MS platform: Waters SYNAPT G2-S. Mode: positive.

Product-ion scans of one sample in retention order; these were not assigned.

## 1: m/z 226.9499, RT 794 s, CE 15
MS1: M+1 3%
105.008:32 108.068:54 108.141:69 126.940:54 131.980:46 140.897:36 142.175:33 169.024:32 169.196:100 172.085:33 173.112:50 178.829:42 181.116:44 182.226:35 199.920:89 201.964:43 202.760:78 213.117:49

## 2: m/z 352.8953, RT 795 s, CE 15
141.025:19 142.938:16 148.086:66 168.993:17 189.114:21 195.222:20 200.927:17 223.824:20 225.035:16 230.140:100 232.131:17 239.068:16 242.137:25 252.967:21 260.810:16 301.115:17 312.905:19 346.399:41

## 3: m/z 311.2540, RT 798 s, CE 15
107.064:44 121.074:24 124.086:22 148.086:59 156.010:15 156.076:18 170.072:22 172.086:16 178.013:17 188.088:19 190.098:16 206.870:26 212.118:23 230.139:100 254.138:23 265.156:15 296.135:24 311.253:16

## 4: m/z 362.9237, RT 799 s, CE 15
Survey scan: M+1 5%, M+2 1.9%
101.036:100 138.127:34 156.971:39 160.208:34 166.175:50 169.008:44 173.904:43 193.788:42 195.059:43 198.981:35 222.073:42 239.132:35 255.919:37 274.951:34 277.294:37 313.187:39 321.396:37 341.104:35

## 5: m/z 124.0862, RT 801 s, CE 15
123.091:33 124.085:85 124.088:100

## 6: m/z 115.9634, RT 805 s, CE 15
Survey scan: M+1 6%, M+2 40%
109.572:100

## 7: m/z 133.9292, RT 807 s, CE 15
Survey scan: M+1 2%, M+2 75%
104.954:100 110.060:75 119.038:48 119.061:86 119.071:73

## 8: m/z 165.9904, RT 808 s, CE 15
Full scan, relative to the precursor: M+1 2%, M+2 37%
108.959:73 125.964:81 130.065:100 149.107:73 150.024:54 152.055:41

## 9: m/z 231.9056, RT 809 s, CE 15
119.087:71 130.886:81 132.897:34 132.922:40 133.088:42 133.905:29 147.065:31 148.940:34 149.938:75 150.913:27 152.950:29 161.084:29 173.079:29 186.866:100 189.063:52

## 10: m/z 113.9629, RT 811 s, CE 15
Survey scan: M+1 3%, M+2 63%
100.544:48 101.104:82 101.634:100 103.630:64 103.816:58 104.092:73 105.572:73 107.935:67 108.201:70 108.321:55 108.417:58 110.353:70 110.486:88

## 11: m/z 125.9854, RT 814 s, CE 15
102.283:17 102.783:31 103.493:12 105.425:35 106.649:15 107.521:14 108.672:18 110.876:15 111.200:24 113.705:15 114.775:25 117.897:36 118.210:31 120.624:45 121.765:21 123.339:14 123.499:100

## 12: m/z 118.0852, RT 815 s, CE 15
109.418:100 118.086:86

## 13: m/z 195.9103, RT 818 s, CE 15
112.074:59 113.964:100 115.937:84 127.891:61 132.904:96

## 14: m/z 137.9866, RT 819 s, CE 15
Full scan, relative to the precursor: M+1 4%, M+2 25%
100.953:40 102.661:19 103.489:19 104.405:23 106.093:22 106.623:25 110.271:17 110.525:17 113.184:26 113.763:45 123.424:21 125.183:16 127.443:23 130.764:100 134.181:29

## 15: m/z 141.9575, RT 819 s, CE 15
111.324:77 116.702:47 117.551:100

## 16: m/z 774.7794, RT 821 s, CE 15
255.064:43 255.197:21 265.741:100 289.928:13 321.041:16 377.010:12 388.383:15 388.724:11 397.799:11 516.321:17 583.564:14 594.066:13 655.072:11 659.599:11 685.856:15 688.525:13 730.595:12 767.407:11

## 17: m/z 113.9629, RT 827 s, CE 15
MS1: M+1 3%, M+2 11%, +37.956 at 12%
102.006:83 104.339:65 104.467:100 112.260:73 113.964:74

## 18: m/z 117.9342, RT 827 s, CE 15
102.409:62 105.689:32 115.533:100

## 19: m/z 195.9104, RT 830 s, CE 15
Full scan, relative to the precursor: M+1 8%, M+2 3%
111.054:16 113.948:16 113.963:100 117.933:14 121.047:23 138.956:22 151.947:29 153.124:22 157.863:18 157.925:30 160.837:39 165.940:22 167.198:18 175.840:20 176.808:17 179.184:69 192.899:19 193.139:21

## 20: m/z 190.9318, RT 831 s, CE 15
105.068:41 113.962:32 114.957:32 130.906:54 132.903:46 134.893:29 140.930:75 150.914:100 150.960:32 161.096:36 176.890:54 179.082:25 184.123:29

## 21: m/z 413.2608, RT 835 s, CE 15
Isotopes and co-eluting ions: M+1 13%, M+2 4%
171.835:34 205.873:34 207.858:29 241.918:43 249.834:45 252.873:76 267.799:32 267.843:75 290.294:47 294.773:50 302.271:100 311.831:100 322.825:38 328.243:33 347.809:30 347.831:42 371.261:42 407.227:41

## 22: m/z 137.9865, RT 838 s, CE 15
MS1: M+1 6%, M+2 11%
102.108:69 104.014:100 104.970:84 110.085:88 110.946:66 134.916:84

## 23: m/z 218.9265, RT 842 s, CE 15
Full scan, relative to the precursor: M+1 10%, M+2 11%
100.933:9 113.905:13 114.959:13 115.054:14 116.056:9 118.921:100 119.034:12 125.958:9 130.978:22 136.920:14 136.930:16 139.058:10 142.065:11 142.929:9 168.891:9 183.033:27 186.898:18

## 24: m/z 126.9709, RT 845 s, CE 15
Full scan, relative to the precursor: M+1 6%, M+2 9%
113.961:100

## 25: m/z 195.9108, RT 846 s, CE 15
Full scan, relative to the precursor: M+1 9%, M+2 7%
105.069:100 113.073:42 115.051:29 119.155:46 124.869:41 127.084:58 130.967:60 135.044:92 138.065:40 138.961:100 143.957:38 156.971:29 174.817:31 180.828:31 189.851:35 194.076:48

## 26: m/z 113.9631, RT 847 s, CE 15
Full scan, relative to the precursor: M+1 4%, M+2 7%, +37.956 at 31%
110.124:100

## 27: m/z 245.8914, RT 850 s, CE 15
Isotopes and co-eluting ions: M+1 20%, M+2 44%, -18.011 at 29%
121.055:21 128.911:19 130.907:19 132.903:100 134.897:15 148.920:18 149.905:90 150.911:66 167.960:14 188.937:17 190.933:76 205.849:16 208.946:12 219.908:13 219.993:14 238.046:13 240.873:12 241.104:24

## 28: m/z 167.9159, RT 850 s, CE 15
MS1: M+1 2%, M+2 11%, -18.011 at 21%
112.956:72 116.929:36 149.905:100 152.060:56

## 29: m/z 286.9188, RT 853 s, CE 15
132.902:41 155.905:33 157.896:31 167.878:24 174.901:16 207.882:31 209.872:57 210.876:17 210.925:17 211.871:30 214.864:26 226.025:21 227.879:100 227.919:18 228.877:19 228.883:26 230.953:22 249.037:20

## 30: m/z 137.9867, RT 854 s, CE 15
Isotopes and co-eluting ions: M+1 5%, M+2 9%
102.924:90 122.867:66 128.094:100 131.945:93

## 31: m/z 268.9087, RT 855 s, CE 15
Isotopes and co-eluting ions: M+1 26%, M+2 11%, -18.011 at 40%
124.882:21 132.905:100 133.902:32 135.907:14 144.979:17 147.938:14 150.911:14 163.026:25 165.034:16 191.102:20 195.117:22 210.872:15 211.882:19 216.260:24 228.888:20 235.003:16 235.152:19 247.851:32

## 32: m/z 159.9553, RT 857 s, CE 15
129.960:58 137.891:100

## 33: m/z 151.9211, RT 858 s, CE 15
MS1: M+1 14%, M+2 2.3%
111.969:51 113.962:100 122.685:20 139.188:16

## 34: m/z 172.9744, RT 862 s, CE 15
100.932:29 117.070:61 142.905:32 145.058:37 156.965:100

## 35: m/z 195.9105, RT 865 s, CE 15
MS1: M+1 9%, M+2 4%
109.936:33 112.017:41 118.920:100 126.089:39 126.887:35 128.021:69 128.896:50 133.018:39 134.890:31 136.116:57 140.826:26 150.047:33 161.212:37 163.008:61 178.899:48 180.141:57 190.212:46

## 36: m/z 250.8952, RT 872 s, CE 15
130.908:40 132.902:65 133.161:17 133.906:50 133.924:19 134.910:20 149.909:67 149.920:28 150.915:83 151.923:73 151.928:24 165.922:20 167.916:100 168.923:59 174.933:18 178.910:18 193.918:20 198.898:28

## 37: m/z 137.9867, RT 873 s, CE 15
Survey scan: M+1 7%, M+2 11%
101.976:72 105.664:64 110.163:91 110.407:88 112.485:96 113.751:56 123.911:71 131.738:100

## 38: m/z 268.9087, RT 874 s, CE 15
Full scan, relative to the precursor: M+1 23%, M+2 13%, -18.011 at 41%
132.903:34 137.886:45 150.915:38 164.923:32 166.931:100 168.939:32 169.041:40 169.184:38 180.170:50 192.907:34 194.929:46 202.851:44 210.876:32 213.058:44 226.930:48 228.117:38 243.186:84 265.797:36

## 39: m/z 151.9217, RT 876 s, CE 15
113.961:100

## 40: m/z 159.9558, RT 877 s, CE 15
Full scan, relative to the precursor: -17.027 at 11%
105.002:55 115.956:42 117.022:51 121.978:72 125.989:38 126.849:65 128.117:76 133.099:100 133.104:42 146.179:65 148.901:55 149.097:57

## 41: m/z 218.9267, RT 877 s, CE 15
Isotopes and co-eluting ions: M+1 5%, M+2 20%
116.952:53 118.922:50 130.923:71 132.904:59 133.902:67 143.070:100 144.066:50 150.914:41 158.930:50 169.986:79 170.988:85 174.130:53 175.968:58 201.043:62

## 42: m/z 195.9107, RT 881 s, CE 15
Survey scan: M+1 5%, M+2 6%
118.923:100 126.914:44 141.979:84 160.054:36 179.041:48 181.083:31

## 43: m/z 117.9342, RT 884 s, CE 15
103.142:100

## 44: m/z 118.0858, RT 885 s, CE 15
102.513:100 104.043:46 110.366:36

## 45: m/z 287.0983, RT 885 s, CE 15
113.905:29 114.135:43 130.978:77 133.912:40 144.104:31 149.907:43 156.956:29 166.937:29 169.864:27 172.870:35 191.868:41 209.871:97 211.870:52 212.834:31 226.894:35 227.883:100 229.873:47 245.892:28

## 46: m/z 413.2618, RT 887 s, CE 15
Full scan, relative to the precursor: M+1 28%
136.876:29 242.862:34 247.819:45 249.827:100 249.835:30 257.857:31 264.796:29 266.128:34 276.799:61 281.114:92 282.806:47 295.802:29 300.800:34 311.831:38 317.820:77 331.809:47 355.798:45 357.763:34

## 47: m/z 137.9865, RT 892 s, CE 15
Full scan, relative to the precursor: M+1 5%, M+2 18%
111.129:50 115.055:77 127.538:100 127.772:53 131.407:67

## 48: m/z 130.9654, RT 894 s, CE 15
121.855:100

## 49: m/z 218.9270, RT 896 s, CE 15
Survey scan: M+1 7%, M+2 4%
118.920:42 122.928:60 123.040:56 128.061:40 134.969:74 151.922:79 160.886:44 162.939:40 176.200:37 186.049:56 190.065:98 193.054:91 195.188:60 202.996:44 209.237:70 211.236:100 212.914:44 214.091:44

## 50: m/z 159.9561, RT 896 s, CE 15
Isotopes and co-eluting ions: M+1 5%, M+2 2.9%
100.409:100 103.005:52 111.142:71 133.629:94 149.004:57 156.596:55

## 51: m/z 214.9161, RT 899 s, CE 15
112.901:42 116.929:63 125.926:72 140.911:100 168.911:60

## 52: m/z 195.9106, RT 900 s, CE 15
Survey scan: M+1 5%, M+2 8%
114.883:76 116.061:27 118.917:34 118.921:100 125.075:29 131.052:31 136.928:41 138.952:73 139.950:36 140.960:63 140.974:27 145.945:88 151.896:37 168.076:32 170.958:90 176.037:61 180.797:46 190.098:63
